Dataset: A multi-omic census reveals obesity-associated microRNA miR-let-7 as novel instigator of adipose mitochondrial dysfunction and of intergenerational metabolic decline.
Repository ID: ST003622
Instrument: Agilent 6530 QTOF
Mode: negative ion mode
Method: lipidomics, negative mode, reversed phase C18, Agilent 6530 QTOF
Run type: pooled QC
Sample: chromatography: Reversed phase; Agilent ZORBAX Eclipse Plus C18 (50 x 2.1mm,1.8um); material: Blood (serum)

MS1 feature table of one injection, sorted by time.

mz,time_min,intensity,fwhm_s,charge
796.553,4.77,3.3e3,7,1
944.561,4.77,2.4e3,8,-
718.550,4.77,1.6e3,4,-
430.156,4.78,2.7e3,12,-
101.933,4.78,1.7e3,10,-
466.310,4.78,1.6e3,26,-
160.060,4.79,2.4e3,9,-
856.572,4.79,2.1e3,5,1
161.045,4.79,2.1e3,8,-
655.525,4.79,1.8e3,7,-
446.370,4.79,1.5e3,11,-
105.017,4.79,1.4e3,11,-
267.143,4.79,1.2e3,8,-
581.435,4.79,1.1e3,5,-
325.183,4.79,3.0e3,8,-
539.371,4.79,1.8e3,4,-
176.055,4.79,1.7e3,9,-
1478.869,4.79,1.4e3,5,1
219.004,4.79,1.4e3,30,-
473.279,4.79,1.3e3,17,-
417.327,4.79,1.3e3,15,-
329.015,4.79,1.3e3,8,-
633.035,4.79,1.2e3,9,-
449.149,4.80,3.3e3,7,-
373.201,4.80,2.8e3,7,-
387.217,4.80,2.7e3,7,-
363.249,4.80,2.2e3,41,-
746.573,4.80,2.0e3,6,-
884.562,4.80,1.9e3,7,-
197.047,4.80,1.8e3,4,-
485.278,4.80,1.7e3,8,-
421.217,4.80,1.7e3,3,-
198.026,4.80,1.7e3,5,-
215.037,4.80,1.6e3,8,-
560.469,4.80,1.5e3,7,-
529.296,4.80,1.5e3,6,-
242.067,4.80,1.5e3,9,-
349.127,4.80,1.4e3,10,-
875.562,4.80,1.3e3,20,-
481.168,4.80,1.3e3,9,-
280.979,4.80,1.3e3,6,-
292.033,4.80,1.3e3,6,-
425.254,4.80,1.2e3,6,-
583.390,4.80,1.2e3,4,-
625.482,4.80,1.1e3,5,-
359.186,4.81,3.0e3,7,-
373.010,4.81,3.0e3,9,-
551.030,4.81,3.0e3,7,-
374.992,4.81,3.0e3,12,-
538.997,4.81,2.8e3,8,-
423.134,4.81,2.7e3,7,-
197.962,4.81,2.4e3,10,-
139.005,4.81,2.4e3,9,-
365.031,4.81,2.3e3,7,-
209.004,4.81,2.3e3,11,-
335.218,4.81,2.3e3,11,-
381.230,4.81,2.2e3,9,-
347.147,4.81,2.1e3,7,-
401.230,4.81,1.9e3,7,-
186.037,4.81,1.8e3,8,-
817.559,4.81,1.7e3,18,-
620.999,4.81,1.6e3,9,-
837.552,4.81,1.6e3,7,-
391.179,4.81,1.6e3,7,-
447.037,4.81,1.6e3,8,-
382.134,4.81,1.5e3,9,-
321.213,4.81,1.5e3,6,-
403.122,4.81,1.5e3,6,-
464.135,4.81,1.4e3,6,-
146.980,4.81,1.4e3,6,-
533.376,4.81,1.4e3,7,-
363.141,4.81,1.2e3,8,-
403.194,4.81,1.2e3,7,-
393.168,4.81,1.2e3,4,-
419.231,4.81,1.2e3,7,-
284.031,4.81,1.2e3,4,-
249.150,4.81,1.1e3,8,-
361.235,4.81,1.1e3,3,-
547.366,4.81,1.1e3,5,-
276.991,4.82,3.1e3,9,-
482.150,4.82,3.1e3,8,-
225.007,4.82,2.9e3,5,-
155.001,4.82,2.8e3,8,-
763.587,4.82,2.7e3,7,-
1647.991,4.82,2.6e3,3,-
855.536,4.82,2.4e3,6,-
520.909,4.82,2.4e3,3,-
764.563,4.82,2.2e3,3,-
297.149,4.82,2.1e3,7,-
363.323,4.82,2.0e3,7,-
128.033,4.82,1.9e3,8,-
359.001,4.82,1.8e3,6,-
169.013,4.82,1.8e3,6,-
130.943,4.82,1.7e3,8,-
223.140,4.82,1.7e3,4,-
447.033,4.82,1.6e3,5,-
361.129,4.82,1.5e3,7,-
210.038,4.82,1.5e3,9,-
233.028,4.82,1.5e3,24,-
231.048,4.82,1.5e3,5,-
283.105,4.82,1.5e3,8,-
455.012,4.82,1.5e3,7,-
221.002,4.82,1.4e3,4,-
280.104,4.82,1.4e3,10,-
134.048,4.82,1.3e3,4,-
740.533,4.82,1.3e3,14,-
240.976,4.82,1.3e3,15,-
320.229,4.82,1.2e3,8,-
104.033,4.82,1.2e3,7,-
221.075,4.82,1.2e3,6,-
156.028,4.82,1.1e3,5,-
500.377,4.82,1.1e3,4,-
456.994,4.83,2.8e3,9,-
805.988,4.83,2.7e3,6,-
627.016,4.83,2.5e3,7,-
499.170,4.83,2.4e3,14,-
483.140,4.83,1.9e3,6,-
365.263,4.83,1.7e3,38,-
545.409,4.83,1.5e3,7,-
296.096,4.83,1.4e3,4,-
261.062,4.83,1.3e3,5,-
217.163,4.83,1.3e3,4,-
180.972,4.83,1.2e3,4,-
337.302,4.83,1.2e3,8,-
493.370,4.83,1.2e3,4,-
321.005,4.83,1.1e3,7,-
335.034,4.84,3.0e3,9,-
557.455,4.84,2.8e3,22,1
297.083,4.84,2.7e3,11,-
445.363,4.84,2.7e3,12,-
441.250,4.84,2.3e3,7,-
292.201,4.84,2.0e3,8,-
388.028,4.84,2.0e3,19,-
135.029,4.84,2.0e3,9,-
306.215,4.84,1.8e3,7,-
376.174,4.84,1.7e3,12,-
134.045,4.84,1.4e3,14,-
435.188,4.84,1.4e3,6,-
820.550,4.84,1.4e3,6,-
185.043,4.84,1.3e3,6,-
869.590,4.84,1.3e3,4,-
200.052,4.84,1.2e3,6,-
253.139,4.84,1.2e3,6,-
403.001,4.84,1.2e3,17,-
770.547,4.84,1.2e3,14,-
467.308,4.84,1.1e3,13,-
174.001,4.84,3.1e3,11,-
224.028,4.84,2.8e3,9,-
220.082,4.84,1.6e3,14,-
269.129,4.84,1.5e3,4,-
821.546,4.84,1.5e3,6,-
417.035,4.84,1.4e3,11,-
137.032,4.84,1.3e3,9,-
851.568,4.84,1.1e3,11,-
325.309,4.85,2.5e3,15,-
797.537,4.85,2.2e3,4,1
712.499,4.85,2.1e3,5,1
795.533,4.85,1.7e3,5,-
415.305,4.85,1.5e3,71,-
508.369,4.85,1.5e3,14,-
160.976,4.85,1.5e3,3,-
558.456,4.85,1.4e3,23,-
579.407,4.85,1.4e3,8,-
1051.573,4.85,1.4e3,6,-
431.184,4.87,1.2e3,5,-
672.522,4.87,1.2e3,6,-
1002.569,4.88,1.6e3,14,1
409.307,4.88,1.3e3,3,-
794.536,4.88,1.2e3,4,-
850.560,4.89,2.3e3,11,1
352.212,4.89,2.2e3,25,-
269.088,4.89,2.1e3,12,-
955.568,4.89,1.3e3,7,-
217.122,4.90,2.0e3,6,-
826.560,4.91,3.1e3,8,1
195.080,4.91,1.6e3,6,-
1036.568,4.91,1.3e3,9,1
224.024,4.92,2.9e3,13,-
954.565,4.92,2.1e3,8,-
267.231,4.92,1.4e3,33,-
202.035,4.92,1.2e3,5,-
1004.580,4.93,3.3e3,8,-
227.200,4.93,2.3e3,37,-
197.050,4.93,1.8e3,19,-
717.566,4.93,1.8e3,8,-
575.429,4.93,1.7e3,9,-
475.209,4.94,2.0e3,19,-
254.219,4.94,1.3e3,33,-
1086.583,4.94,1.3e3,10,1
793.553,4.94,1.2e3,15,-
735.536,4.95,2.3e3,10,-
737.513,4.95,2.0e3,5,-
1080.565,4.95,1.1e3,7,1
351.323,4.95,1.1e3,8,-
138.019,4.95,1.1e3,24,-
761.566,4.96,3.1e3,7,-
1005.584,4.96,1.8e3,10,1
956.975,4.96,1.5e3,141,-
998.563,4.96,1.2e3,9,1
780.561,4.97,2.0e3,7,1
994.578,4.98,2.1e3,6,1
924.584,4.99,1.8e3,9,-
285.180,4.99,1.7e3,13,-
1110.582,4.99,1.6e3,6,1
895.569,4.99,1.3e3,11,-
1052.578,5.00,1.3e3,8,1
1022.563,5.00,1.3e3,8,1
1028.580,5.01,3.3e3,6,1
538.481,5.03,1.3e3,7,-
702.543,5.03,1.3e3,7,-
221.005,5.03,1.3e3,15,-
376.097,5.03,1.1e3,4,-
314.078,5.04,2.8e3,6,-
241.217,5.04,1.8e3,6,-
195.084,5.04,1.5e3,5,-
421.159,5.04,1.4e3,2,-
579.409,5.04,1.2e3,11,-
852.573,5.05,2.3e3,6,1
269.244,5.05,2.3e3,21,-
217.121,5.05,2.1e3,4,-
577.449,5.05,1.9e3,4,-
101.001,5.05,1.8e3,13,-
559.470,5.05,1.6e3,15,-
320.999,5.05,1.4e3,12,-
254.218,5.05,1.2e3,12,-
570.507,5.06,2.8e3,7,1
225.004,5.06,2.7e3,16,-
165.039,5.06,2.1e3,6,-
309.178,5.06,2.0e3,5,-
577.445,5.06,2.0e3,9,1
439.377,5.06,1.9e3,19,-
225.058,5.06,1.9e3,6,-
269.090,5.06,1.7e3,11,-
91.021,5.06,1.2e3,4,-
761.584,5.07,1.7e3,3,-
1138.572,5.07,1.7e3,4,1
1144.584,5.07,1.2e3,3,1
726.935,5.07,1.1e3,5,2
1062.583,5.08,2.7e3,4,1
568.492,5.08,2.1e3,6,1
315.076,5.08,1.8e3,5,-
1056.568,5.08,2.0e3,5,1
761.590,5.08,2.0e3,8,-
297.078,5.08,1.8e3,10,-
353.204,5.08,1.4e3,7,-
983.013,5.08,1.3e3,10,-
862.566,5.08,1.2e3,2,-
155.002,5.09,3.2e3,33,-
172.030,5.09,2.3e3,40,-
203.028,5.09,1.8e3,71,-
171.134,5.09,1.7e3,5,-
736.493,5.10,1.8e3,6,-
171.130,5.10,1.8e3,5,-
688.491,5.10,1.6e3,8,1
718.482,5.10,1.4e3,8,1
1656.141,5.11,1.8e3,5,1
694.482,5.11,1.4e3,6,1
760.491,5.12,2.6e3,7,1
1657.141,5.12,1.9e3,6,1
186.037,5.12,1.7e3,4,-
212.096,5.12,1.4e3,9,-
232.975,5.12,1.3e3,18,-
720.494,5.12,1.2e3,5,1
656.883,5.12,1.1e3,11,-
878.597,5.13,2.2e3,7,-
872.560,5.13,2.1e3,6,-
176.055,5.13,1.2e3,18,-
916.582,5.13,1.2e3,8,-
810.510,5.13,2.7e3,6,-
1480.890,5.14,1.4e3,9,1
830.574,5.15,1.6e3,8,-
449.148,5.15,1.5e3,23,-
186.040,5.15,1.3e3,2,-
288.026,5.15,1.2e3,6,-
811.514,5.16,1.9e3,5,1
294.178,5.16,1.6e3,28,-
832.572,5.16,1.3e3,7,1
788.527,5.16,1.3e3,7,-
185.043,5.16,1.1e3,12,-
195.043,5.17,1.3e3,3,-
240.971,5.17,1.2e3,6,-
309.178,5.18,1.8e3,9,-
850.562,5.18,2.7e3,8,1
778.540,5.18,1.8e3,9,1
902.593,5.18,1.3e3,13,1
240.973,5.18,1.1e3,15,-
236.970,5.19,1.9e3,12,-
1670.139,5.19,1.4e3,5,1
728.557,5.19,1.3e3,8,1
872.582,5.20,2.0e3,3,-
221.013,5.21,1.2e3,2,-
1022.565,5.22,1.3e3,10,1
421.327,5.23,2.1e3,13,-
579.401,5.23,1.3e3,9,-
998.565,5.24,2.4e3,9,1
156.026,5.24,1.3e3,37,-
212.097,5.25,1.5e3,26,-
186.038,5.26,1.7e3,30,-
171.130,5.26,1.7e3,9,-
1028.584,5.27,1.3e3,12,1
1004.581,5.28,3.1e3,6,1
197.048,5.28,2.2e3,60,-
1649.143,5.28,1.3e3,13,-
1625.151,5.29,1.9e3,13,1
248.959,5.29,1.5e3,4,-
594.508,5.30,1.9e3,8,1
872.595,5.30,1.8e3,12,1
309.179,5.30,1.5e3,7,-
902.603,5.31,1.6e3,8,1
655.529,5.32,3.1e3,7,1
447.343,5.32,2.0e3,7,1
171.133,5.32,1.7e3,6,-
577.445,5.33,2.0e3,9,1
744.591,5.33,1.7e3,5,-
101.001,5.34,1.5e3,20,-
475.208,5.34,1.5e3,16,-
195.081,5.34,1.4e3,14,-
850.576,5.34,1.2e3,10,-
563.429,5.34,1.1e3,7,-
792.853,5.35,1.7e3,20,-
852.577,5.35,1.4e3,11,1
897.575,5.36,1.7e3,10,-
902.583,5.36,1.4e3,2,-
221.012,5.36,1.1e3,5,-
1031.601,5.37,1.5e3,9,1
225.006,5.37,1.4e3,10,-
1024.577,5.37,1.4e3,10,1
217.164,5.37,1.2e3,4,-
668.512,5.37,1.1e3,2,-
764.731,5.37,1.1e3,3,-
732.497,5.38,3.2e3,6,1
896.573,5.38,2.4e3,18,-
742.565,5.38,2.1e3,5,1
292.031,5.38,1.6e3,5,-
720.499,5.38,1.5e3,13,1
657.542,5.39,2.5e3,7,1
920.570,5.39,1.7e3,8,1
1650.164,5.39,1.6e3,11,1
579.393,5.39,1.5e3,5,-
1008.568,5.39,1.2e3,6,-
847.545,5.39,1.1e3,5,-
1030.597,5.40,2.4e3,10,-
746.537,5.40,1.6e3,5,-
708.497,5.40,1.2e3,12,-
1001.583,5.40,1.1e3,13,-
284.265,5.40,1.1e3,15,-
769.557,5.41,1.7e3,15,-
668.507,5.41,1.1e3,5,1
285.180,5.42,1.5e3,15,-
507.360,5.42,1.2e3,17,-
745.530,5.43,2.5e3,5,-
224.026,5.43,2.0e3,4,-
566.449,5.43,1.8e3,14,-
1088.600,5.43,1.4e3,6,-
1627.168,5.43,1.3e3,18,-
768.551,5.44,3.3e3,19,-
1000.580,5.44,2.3e3,13,-
353.207,5.44,1.4e3,27,-
734.510,5.45,1.9e3,8,-
409.309,5.45,1.5e3,43,-
253.031,5.45,1.3e3,8,-
341.109,5.45,1.3e3,7,-
269.088,5.46,2.0e3,12,-
389.288,5.46,1.7e3,56,-
469.027,5.46,1.5e3,6,-
912.595,5.47,1.7e3,8,1
225.003,5.47,1.5e3,10,-
579.400,5.47,1.3e3,5,-
915.601,5.47,1.2e3,7,-
171.131,5.47,1.8e3,6,-
309.176,5.47,1.4e3,6,-
1602.164,5.47,1.4e3,9,1
770.520,5.48,2.0e3,8,1
815.625,5.48,1.8e3,7,-
800.581,5.49,1.7e3,7,1
880.606,5.50,1.5e3,6,-
202.034,5.50,1.2e3,3,-
983.014,5.50,1.1e3,33,-
746.527,5.51,2.9e3,8,-
656.883,5.51,1.2e3,19,-
221.002,5.52,1.2e3,4,-
210.037,5.52,1.2e3,27,-
873.569,5.52,2.7e3,9,-
823.537,5.52,2.5e3,8,-
292.030,5.52,1.7e3,4,-
113.070,5.52,1.5e3,4,-
802.592,5.53,2.3e3,11,-
219.006,5.53,1.2e3,12,-
1660.171,5.54,1.6e3,8,1
901.831,5.54,1.1e3,5,-
886.570,5.54,1.1e3,17,-
879.604,5.55,3.3e3,8,-
795.552,5.55,2.1e3,12,1
805.579,5.55,1.8e3,8,-
803.603,5.57,1.3e3,10,-
579.393,5.57,1.3e3,6,-
916.595,5.57,1.6e3,14,1
529.464,5.57,1.1e3,7,-
903.601,5.58,1.5e3,13,-
876.556,5.59,1.5e3,11,-
